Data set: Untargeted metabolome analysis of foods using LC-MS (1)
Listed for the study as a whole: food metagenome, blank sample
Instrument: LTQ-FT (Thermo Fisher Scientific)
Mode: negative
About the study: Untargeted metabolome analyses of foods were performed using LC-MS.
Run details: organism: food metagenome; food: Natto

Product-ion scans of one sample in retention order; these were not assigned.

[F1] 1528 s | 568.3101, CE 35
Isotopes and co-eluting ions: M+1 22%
241.130 156
242.229 21
308.294 20
312.320 12
356.231 12
408.353 12
435.374 16
436.411 30
440.374 20
453.341 999
454.395 214
524.359 32
550.301 223
551.293 93
552.423 14

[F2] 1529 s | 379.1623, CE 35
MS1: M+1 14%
113.969 13
131.025 55
145.972 29
180.092 15
220.064 330
246.110 11
247.073 15
264.128 999
291.254 16
317.103 24
334.404 23
335.200 145
348.843 11
361.188 256

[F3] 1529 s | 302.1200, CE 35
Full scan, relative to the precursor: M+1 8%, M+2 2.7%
127.070 13
147.954 304
153.083 55
187.116 10
197.201 27
200.081 12
201.183 142
210.137 94
213.192 13
240.103 11
245.195 268
254.119 470
257.170 280
258.113 999
272.139 13
284.210 161

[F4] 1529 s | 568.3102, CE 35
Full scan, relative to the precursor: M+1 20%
241.148 187
242.226 31
308.325 20
312.266 32
356.313 12
408.461 16
435.417 29
436.441 41
440.369 17
453.339 999
454.311 259
524.333 30
550.322 214
551.382 107
552.392 14

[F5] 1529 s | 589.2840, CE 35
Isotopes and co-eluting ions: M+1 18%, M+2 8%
328.327 14
425.206 34
442.274 14
457.329 10
458.307 11
487.373 10
526.363 13
527.366 10
536.329 27
544.308 73
545.345 35
552.643 15
553.400 68
554.346 334
570.345 220
571.324 999
572.284 36

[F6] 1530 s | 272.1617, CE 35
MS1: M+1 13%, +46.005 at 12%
87.897 999
116.020 82
130.066 29
159.095 36
169.101 111
183.121 627
186.175 11
199.163 16
210.127 28
211.225 32
214.268 11
228.166 552
254.113 91

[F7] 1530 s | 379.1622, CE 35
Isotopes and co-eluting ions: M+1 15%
112.968 11
113.969 18
131.030 60
145.961 31
180.088 12
220.103 346
246.188 13
264.108 999
291.279 26
317.207 17
334.201 12
335.241 140
361.221 280

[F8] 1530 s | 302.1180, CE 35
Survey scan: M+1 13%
127.032 38
147.956 495
152.986 89
185.129 11
187.145 14
188.070 22
197.135 40
201.181 176
210.067 124
227.061 11
245.196 438
254.226 737
258.172 999
267.216 16
272.283 30
284.144 171

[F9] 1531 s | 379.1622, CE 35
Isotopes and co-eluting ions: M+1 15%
114.041 18
130.917 68
146.011 26
180.074 17
220.128 290
221.210 79
247.223 16
251.149 18
264.111 999
265.229 273
291.229 26
317.236 21
318.294 17
335.182 130
336.265 40
361.166 323
362.248 128

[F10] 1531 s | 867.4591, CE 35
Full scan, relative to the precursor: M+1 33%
471.464 25
507.537 11
551.263 37
805.626 60
823.514 21
831.420 21
849.410 999

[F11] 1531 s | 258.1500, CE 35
87.944 20
126.985 42
129.998 999
143.126 29
169.100 28
183.030 13
196.115 177
197.098 339
201.124 13
214.178 82
222.181 13
240.108 65
241.173 387

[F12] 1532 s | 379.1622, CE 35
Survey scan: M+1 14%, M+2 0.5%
112.890 13
114.039 25
130.992 63
146.080 32
180.177 16
220.131 283
221.216 88
246.134 11
247.131 18
251.249 13
264.136 999
265.207 321
291.185 16
317.197 20
318.221 17
335.200 117
336.225 48
361.195 317
362.288 127

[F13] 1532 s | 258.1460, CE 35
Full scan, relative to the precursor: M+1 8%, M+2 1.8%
126.983 35
129.987 999
143.077 23
155.097 13
169.137 25
196.090 164
197.172 338
214.212 85
240.092 54
241.116 404

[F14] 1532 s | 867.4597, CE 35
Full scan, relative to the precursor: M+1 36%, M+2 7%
471.325 30
507.379 14
551.391 38
681.496 10
805.455 53
823.578 24
831.513 18
849.413 999

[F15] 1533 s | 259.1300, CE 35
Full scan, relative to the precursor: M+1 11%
127.063 16
128.055 57
129.987 404
131.076 44
196.135 56
197.138 153
198.176 33
215.231 17
241.081 999
242.201 37

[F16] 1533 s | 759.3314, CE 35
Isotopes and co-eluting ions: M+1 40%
289.996 30
330.099 82
335.267 110
372.187 44
456.305 35
459.202 59
461.369 36
531.479 35
557.356 48
581.660 28
584.145 40
614.144 88
625.259 38
630.530 138
640.549 32
643.235 92
671.672 31
679.249 38
685.195 50
697.669 107
698.306 46
714.430 171
715.354 246
724.392 75
729.177 151
740.411 325
741.463 999
742.529 171

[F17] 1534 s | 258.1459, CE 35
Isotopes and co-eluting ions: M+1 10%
127.007 36
130.007 999
143.161 19
169.107 13
196.115 180
197.127 368
201.040 13
214.135 75
240.243 47
241.159 400

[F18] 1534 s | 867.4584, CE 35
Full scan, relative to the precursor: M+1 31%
471.307 38
507.222 16
533.348 15
551.337 54
805.473 53
823.419 18
831.449 16
848.941 83
849.569 999

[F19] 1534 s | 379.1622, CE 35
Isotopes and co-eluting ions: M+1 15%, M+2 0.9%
113.931 24
130.997 63
146.048 34
180.049 15
220.112 279
221.207 64
247.111 12
251.250 15
264.161 999
265.143 222
291.275 18
317.191 12
335.199 110
336.202 39
361.186 284
362.188 95

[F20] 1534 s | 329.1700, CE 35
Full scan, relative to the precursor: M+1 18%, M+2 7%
115.003 14
127.943 482
130.091 15
146.024 14
182.208 24
191.132 19
196.178 32
198.172 24
199.164 23
200.217 290
205.220 31
209.165 12
212.223 21
213.202 24
223.229 22
239.177 12
240.169 212
243.224 29
253.239 16
256.167 20
267.279 122
284.155 56
285.208 200
293.072 16
311.177 999
312.188 18

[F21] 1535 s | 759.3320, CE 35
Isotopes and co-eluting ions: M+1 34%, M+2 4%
383.426 32
412.793 58
414.454 27
429.157 70
431.276 60
467.111 55
469.529 34
496.356 30
502.289 36
535.553 32
543.344 28
557.482 53
577.568 37
579.198 49
613.614 76
630.377 71
643.774 33
693.326 30
697.420 58
714.287 26
715.455 289
723.600 52
724.359 100
725.630 65
729.385 237
740.363 298
741.313 999
742.489 227

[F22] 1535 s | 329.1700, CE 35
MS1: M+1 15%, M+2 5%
128.011 448
130.056 20
165.987 12
168.112 10
181.094 16
182.125 14
190.980 15
196.187 28
198.032 21
199.090 28
200.079 250
205.143 26
209.033 16
212.043 20
213.091 12
222.137 11
223.110 38
239.184 15
240.201 153
243.273 44
253.232 30
256.278 27
257.159 14
267.162 125
285.293 205
293.268 12
311.157 999
312.260 24

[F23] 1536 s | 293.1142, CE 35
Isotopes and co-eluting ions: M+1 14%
128.047 77
146.927 10
163.990 162
249.148 62
275.116 999

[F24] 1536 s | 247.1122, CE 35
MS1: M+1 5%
148.043 49
155.061 132
199.067 999
203.156 35

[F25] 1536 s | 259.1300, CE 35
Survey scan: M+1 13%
127.005 19
127.959 55
130.043 608
131.029 69
143.137 16
196.149 93
197.116 206
198.215 48
214.168 40
215.197 22
241.084 999
242.122 61

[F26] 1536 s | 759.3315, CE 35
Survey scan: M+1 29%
379.297 37
413.146 67
457.270 45
460.189 30
473.574 41
527.323 46
539.247 38
559.524 39
574.794 85
606.521 68
612.461 47
629.496 86
630.485 120
644.424 219
652.725 95
671.523 31
696.791 38
697.526 67
705.452 41
709.700 40
711.680 29
715.542 454
717.294 40
723.431 96
729.481 41
740.451 166
741.431 999
742.475 200

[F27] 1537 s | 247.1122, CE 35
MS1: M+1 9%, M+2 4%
148.076 41
155.069 130
199.076 999
203.113 30

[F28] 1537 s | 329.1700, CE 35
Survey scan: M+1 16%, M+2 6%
127.929 471
130.050 32
146.096 15
166.133 17
181.130 12
182.204 11
196.182 33
198.102 22
199.212 68
200.070 249
205.201 41
209.138 20
212.258 24
213.209 18
223.208 38
226.162 20
239.063 13
240.128 79
243.184 51
253.167 44
256.202 71
257.163 10
267.236 130
284.177 57
285.242 261
293.236 13
311.176 999
312.262 19

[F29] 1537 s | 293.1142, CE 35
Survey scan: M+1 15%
127.937 67
163.972 168
249.192 61
275.094 999

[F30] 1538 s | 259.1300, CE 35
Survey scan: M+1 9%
127.163 18
128.050 56
129.994 453
131.105 68
143.158 11
196.103 69
197.147 143
198.197 36
214.253 29
215.151 20
241.133 999
242.110 62
